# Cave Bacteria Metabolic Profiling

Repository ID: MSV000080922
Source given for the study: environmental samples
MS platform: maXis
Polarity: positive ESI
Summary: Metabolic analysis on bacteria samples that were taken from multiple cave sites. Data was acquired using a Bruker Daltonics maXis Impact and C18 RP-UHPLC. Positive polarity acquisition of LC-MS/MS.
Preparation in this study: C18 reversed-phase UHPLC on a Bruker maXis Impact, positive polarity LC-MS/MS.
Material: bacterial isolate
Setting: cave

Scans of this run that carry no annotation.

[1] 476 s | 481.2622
126.092 / 6, 130.087 / 6, 164.924 / 6, 184.898 / 8, 205.119 / 5, 224.762 / 6
225.042 / 12, 227.027 / 6, 244.989 / 5, 284.139 / 5, 299.061 / 10, 326.042 / 6
343.214 / 6, 378.979 / 6, 425.828 / 5, 436.248 / 5, 443.314 / 8, 481.263 / 100

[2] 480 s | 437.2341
91.008 / 7, 144.120 / 8, 148.978 / 7, 181.042 / 7, 183.065 / 7, 184.885 / 13
191.005 / 7, 252.879 / 7, 284.139 / 7, 314.182 / 8, 320.115 / 7, 351.416 / 7
374.161 / 8, 398.292 / 7, 407.224 / 8, 430.768 / 7, 435.267 / 7, 437.234 / 100

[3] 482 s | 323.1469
165.090 / 18, 186.013 / 9, 197.977 / 14, 202.865 / 19, 215.031 / 15, 227.985 / 16
229.997 / 14, 245.998 / 40, 246.999 / 10, 248.018 / 13, 251.127 / 14, 260.013 / 34
278.021 / 43, 279.026 / 10, 290.022 / 38, 291.021 / 13, 308.031 / 100, 323.147 / 10

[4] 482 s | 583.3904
158.051 / 9, 164.901 / 9, 172.096 / 14, 251.144 / 8, 253.101 / 8, 287.038 / 8
307.192 / 8, 322.956 / 9, 331.101 / 8, 363.275 / 8, 391.219 / 9, 414.056 / 8
527.292 / 8, 545.915 / 8, 557.992 / 11, 581.360 / 8, 581.467 / 8, 583.394 / 100

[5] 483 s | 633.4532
138.092 / 5, 147.114 / 5, 158.078 / 5, 185.165 / 8, 186.171 / 6, 201.125 / 5
227.042 / 6, 250.241 / 5, 283.831 / 5, 284.166 / 6, 286.824 / 4, 294.181 / 6
307.227 / 4, 373.231 / 5, 383.236 / 5, 435.246 / 5, 496.266 / 5, 633.455 / 100

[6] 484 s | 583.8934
89.058 / 7, 99.082 / 6, 147.092 / 7, 149.020 / 6, 170.967 / 6, 186.977 / 6
233.172 / 6, 246.956 / 6, 290.958 / 6, 294.239 / 7, 301.141 / 9, 305.246 / 7
331.022 / 6, 337.122 / 6, 389.245 / 8, 446.271 / 8, 581.808 / 7, 583.892 / 100

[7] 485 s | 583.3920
110.059 / 3, 132.999 / 4, 133.084 / 4, 177.112 / 5, 181.051 / 3, 184.889 / 5
206.003 / 3, 245.051 / 4, 301.139 / 6, 331.206 / 4, 341.806 / 4, 371.227 / 4
390.190 / 3, 398.194 / 3, 442.005 / 3, 447.294 / 4, 563.485 / 3, 583.393 / 100

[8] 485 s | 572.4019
97.068 / 19, 117.090 / 46, 157.103 / 20, 175.135 / 24, 331.207 / 24, 333.207 / 21
371.243 / 37, 389.250 / 59, 429.279 / 27, 447.293 / 87, 448.295 / 24, 505.336 / 42
546.362 / 23, 561.353 / 26, 563.380 / 60, 569.308 / 100, 570.317 / 35, 570.391 / 23

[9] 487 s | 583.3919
117.106 / 4, 146.916 / 3, 157.128 / 3, 172.098 / 5, 175.134 / 4, 177.115 / 3
184.889 / 4, 186.125 / 3, 313.186 / 3, 321.236 / 3, 346.783 / 4, 389.242 / 4
447.293 / 3, 505.326 / 4, 563.375 / 4, 567.307 / 3, 580.352 / 4, 583.391 / 100

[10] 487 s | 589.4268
171.118 / 10, 175.001 / 8, 184.888 / 10, 186.112 / 9, 205.988 / 7, 255.106 / 8
322.249 / 9, 343.981 / 8, 349.260 / 8, 358.141 / 8, 363.200 / 7, 373.243 / 7
384.034 / 8, 388.260 / 8, 392.727 / 9, 434.076 / 7, 544.231 / 8, 589.429 / 100

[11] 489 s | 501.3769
80.947 / 3, 120.988 / 3, 136.074 / 3, 171.045 / 3, 172.092 / 5, 174.040 / 4
184.893 / 5, 186.114 / 3, 198.159 / 3, 200.975 / 3, 220.964 / 3, 252.875 / 4
301.133 / 3, 302.158 / 3, 306.165 / 3, 351.249 / 3, 443.188 / 3, 501.375 / 100

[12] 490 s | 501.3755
167.142 / 4, 172.105 / 5, 182.900 / 5, 184.889 / 6, 185.889 / 4, 199.078 / 4
249.111 / 3, 254.000 / 3, 254.099 / 5, 271.798 / 3, 298.369 / 3, 305.155 / 4
341.839 / 3, 362.181 / 3, 373.316 / 3, 434.672 / 3, 446.337 / 4, 501.374 / 100

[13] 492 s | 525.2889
89.062 / 9, 147.078 / 7, 157.031 / 7, 172.102 / 8, 173.100 / 6, 184.890 / 10
187.100 / 7, 228.948 / 6, 240.083 / 14, 252.876 / 6, 301.141 / 13, 329.008 / 6
334.939 / 7, 433.741 / 7, 457.370 / 8, 460.099 / 7, 522.587 / 11, 525.287 / 100

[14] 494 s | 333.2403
69.004 / 6, 110.093 / 6, 121.061 / 6, 149.000 / 6, 150.087 / 5, 151.094 / 5
152.105 / 12, 165.115 / 5, 177.003 / 5, 178.155 / 5, 195.087 / 9, 224.128 / 100
238.763 / 5, 255.208 / 5, 285.938 / 5, 313.270 / 5, 331.213 / 6, 333.239 / 5

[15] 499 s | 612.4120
131.005 / 3, 201.063 / 4, 206.006 / 4, 215.147 / 3, 226.946 / 5, 267.129 / 3
285.813 / 4, 293.101 / 4, 302.846 / 4, 314.207 / 3, 340.301 / 3, 343.215 / 3
396.874 / 3, 447.288 / 7, 531.416 / 3, 583.900 / 4, 604.439 / 4, 612.411 / 100

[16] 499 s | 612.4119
79.029 / 3, 101.092 / 3, 172.098 / 3, 184.888 / 4, 206.134 / 4, 251.185 / 4
284.820 / 3, 309.241 / 4, 331.209 / 4, 337.049 / 4, 344.214 / 3, 389.248 / 5
433.761 / 4, 447.297 / 4, 564.392 / 3, 569.418 / 3, 599.503 / 4, 612.414 / 100

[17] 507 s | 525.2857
131.928 / 6, 156.065 / 6, 159.080 / 6, 162.914 / 6, 172.098 / 9, 184.887 / 19
185.031 / 6, 190.978 / 6, 197.136 / 6, 199.061 / 6, 202.042 / 6, 252.883 / 9
349.233 / 7, 381.126 / 6, 385.212 / 7, 523.283 / 8, 523.348 / 10, 525.289 / 100

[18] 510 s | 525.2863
95.104 / 9, 116.988 / 7, 154.943 / 7, 162.916 / 7, 162.997 / 7, 172.105 / 8
182.896 / 7, 229.062 / 7, 237.055 / 8, 254.095 / 7, 254.117 / 7, 275.138 / 7
390.214 / 7, 416.199 / 7, 440.844 / 7, 495.837 / 11, 523.477 / 11, 525.288 / 100

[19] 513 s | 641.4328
117.094 / 6, 145.851 / 5, 148.979 / 4, 150.021 / 4, 184.890 / 4, 225.228 / 4
225.888 / 4, 299.139 / 4, 343.205 / 4, 364.972 / 5, 371.240 / 4, 389.254 / 7
405.234 / 4, 505.340 / 5, 563.372 / 4, 579.342 / 5, 610.113 / 5, 641.434 / 100

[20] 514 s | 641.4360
118.092 / 3, 158.086 / 3, 207.183 / 3, 255.107 / 3, 273.167 / 3, 291.175 / 3
319.263 / 3, 321.162 / 3, 341.035 / 3, 447.290 / 4, 473.265 / 3, 505.338 / 5
539.651 / 3, 563.381 / 6, 573.353 / 3, 603.409 / 4, 634.554 / 3, 641.435 / 100

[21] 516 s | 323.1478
84.962 / 21, 85.063 / 14, 137.129 / 14, 152.997 / 16, 153.982 / 34, 155.996 / 14
184.890 / 16, 186.009 / 24, 215.034 / 34, 230.864 / 16, 245.996 / 19, 248.015 / 20
251.126 / 16, 260.014 / 100, 278.022 / 85, 290.023 / 56, 291.030 / 21, 308.034 / 94

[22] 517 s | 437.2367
86.099 / 8, 109.102 / 7, 127.043 / 7, 139.080 / 5, 159.031 / 6, 169.101 / 7
172.101 / 7, 184.890 / 19, 202.023 / 6, 221.068 / 6, 238.214 / 5, 242.290 / 5
252.877 / 9, 309.011 / 6, 318.840 / 5, 434.992 / 6, 435.310 / 9, 437.236 / 100

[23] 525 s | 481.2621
91.056 / 10, 135.114 / 7, 154.980 / 6, 172.099 / 8, 175.159 / 8, 189.074 / 7
193.000 / 7, 225.147 / 7, 237.117 / 7, 270.091 / 8, 276.122 / 10, 301.144 / 10
368.183 / 7, 373.839 / 8, 436.241 / 7, 479.246 / 8, 479.320 / 10, 481.262 / 100

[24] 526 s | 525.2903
116.988 / 6, 135.135 / 6, 172.094 / 6, 182.891 / 9, 184.888 / 9, 191.784 / 6
220.097 / 6, 264.118 / 6, 301.146 / 10, 343.025 / 6, 369.799 / 7, 455.303 / 7
480.292 / 7, 488.091 / 6, 522.591 / 8, 523.271 / 11, 523.598 / 8, 525.287 / 100

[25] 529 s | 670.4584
117.090 / 5, 164.012 / 4, 175.135 / 4, 184.893 / 5, 195.110 / 4, 199.062 / 3
241.163 / 4, 250.110 / 5, 252.874 / 3, 330.687 / 3, 332.160 / 4, 447.289 / 7
487.325 / 4, 552.512 / 4, 574.884 / 4, 667.207 / 4, 667.402 / 4, 670.460 / 100

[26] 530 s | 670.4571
103.868 / 3, 117.095 / 4, 131.115 / 3, 156.064 / 3, 162.907 / 4, 184.890 / 8
184.926 / 4, 186.123 / 3, 193.139 / 3, 221.113 / 3, 284.804 / 3, 361.220 / 4
420.266 / 3, 505.336 / 6, 640.277 / 3, 667.397 / 5, 667.417 / 5, 670.460 / 100

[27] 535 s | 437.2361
79.055 / 6, 87.049 / 9, 95.083 / 6, 116.964 / 7, 158.994 / 7, 161.022 / 6
165.090 / 6, 174.997 / 7, 176.065 / 7, 182.023 / 6, 184.888 / 15, 186.076 / 6
213.110 / 8, 213.243 / 7, 240.091 / 6, 251.036 / 7, 252.873 / 13, 437.235 / 100

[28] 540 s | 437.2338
86.056 / 6, 121.100 / 7, 150.133 / 7, 172.097 / 6, 183.145 / 7, 184.887 / 11
197.865 / 6, 202.135 / 6, 208.001 / 6, 215.136 / 7, 250.177 / 7, 252.137 / 7
261.094 / 6, 277.139 / 6, 314.820 / 7, 391.982 / 7, 432.168 / 6, 437.236 / 100

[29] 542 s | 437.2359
121.104 / 6, 128.039 / 7, 149.141 / 7, 151.092 / 6, 172.097 / 7, 175.119 / 6
223.167 / 6, 225.060 / 7, 232.113 / 6, 268.117 / 11, 277.136 / 7, 303.171 / 7
324.182 / 6, 326.042 / 7, 354.213 / 9, 358.408 / 6, 435.213 / 7, 437.235 / 100

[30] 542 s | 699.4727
147.077 / 4, 184.072 / 4, 184.893 / 8, 192.820 / 4, 215.137 / 4, 242.156 / 4
252.130 / 7, 260.176 / 4, 287.172 / 4, 295.919 / 4, 437.183 / 4, 447.291 / 5
505.326 / 4, 520.688 / 4, 537.343 / 4, 621.414 / 4, 697.402 / 5, 699.477 / 100
